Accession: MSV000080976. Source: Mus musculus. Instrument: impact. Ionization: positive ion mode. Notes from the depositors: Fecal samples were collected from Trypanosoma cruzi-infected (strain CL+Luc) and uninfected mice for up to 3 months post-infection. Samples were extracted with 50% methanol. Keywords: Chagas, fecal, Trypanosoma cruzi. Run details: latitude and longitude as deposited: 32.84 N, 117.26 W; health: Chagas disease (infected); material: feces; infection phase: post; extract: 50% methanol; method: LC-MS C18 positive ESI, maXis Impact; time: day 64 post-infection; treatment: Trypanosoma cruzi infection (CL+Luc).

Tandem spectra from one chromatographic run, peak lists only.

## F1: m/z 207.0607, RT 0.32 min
84.965 100
98.991 52
102.975 23
117.002 34
119.034 10
135.011 20
144.998 24
163.008 17
182.002 19
184.016 23

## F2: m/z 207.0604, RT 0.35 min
84.965 100
98.992 47
101.023 7
102.975 19
117.002 26
135.012 14
144.996 22
163.005 18
181.017 7
184.015 15

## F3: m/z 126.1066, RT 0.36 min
67.047 8
78.040 10
81.051 21
82.071 7
84.965 16
96.073 12
97.080 13
109.080 100
110.084 10
124.043 9

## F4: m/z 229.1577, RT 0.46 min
70.071 15
112.055 36
114.069 19
124.081 8
135.095 9
142.090 100
169.039 9
188.106 11
227.142 13
229.158 83

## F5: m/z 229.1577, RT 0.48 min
70.071 20
96.087 8
112.055 28
114.068 16
142.090 100
143.094 7
149.113 7
188.107 12
227.144 14
229.158 80

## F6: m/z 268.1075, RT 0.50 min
84.085 4
110.075 5
122.075 5
136.066 100
137.050 17
137.069 7
137.112 5
152.061 21
221.166 5
266.187 6

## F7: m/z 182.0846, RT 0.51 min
91.059 91
95.054 55
105.050 15
107.055 18
118.071 12
119.054 58
123.048 61
135.096 15
136.080 100
148.043 33

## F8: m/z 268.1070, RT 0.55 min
119.040 3
122.076 3
135.036 2
136.066 100
137.050 15
137.112 8
152.061 17
221.169 3
226.038 2

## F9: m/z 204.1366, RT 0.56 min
70.070 7
71.066 11
84.087 10
84.965 11
85.034 15
98.992 11
117.058 8
158.134 100
182.983 9
204.139 42

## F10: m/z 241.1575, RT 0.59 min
84.088 9
134.066 6
136.080 9
152.071 5
162.059 23
165.067 13
166.079 6
195.077 5
196.096 6
241.158 100

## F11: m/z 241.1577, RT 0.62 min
132.016 6
134.033 7
134.064 5
136.078 6
150.058 8
162.059 28
165.066 14
179.083 6
196.097 11
241.158 100

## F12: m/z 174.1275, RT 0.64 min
69.040 7
70.071 8
71.066 76
84.966 6
86.065 28
87.049 88
102.975 6
111.061 7
132.049 6
174.128 100
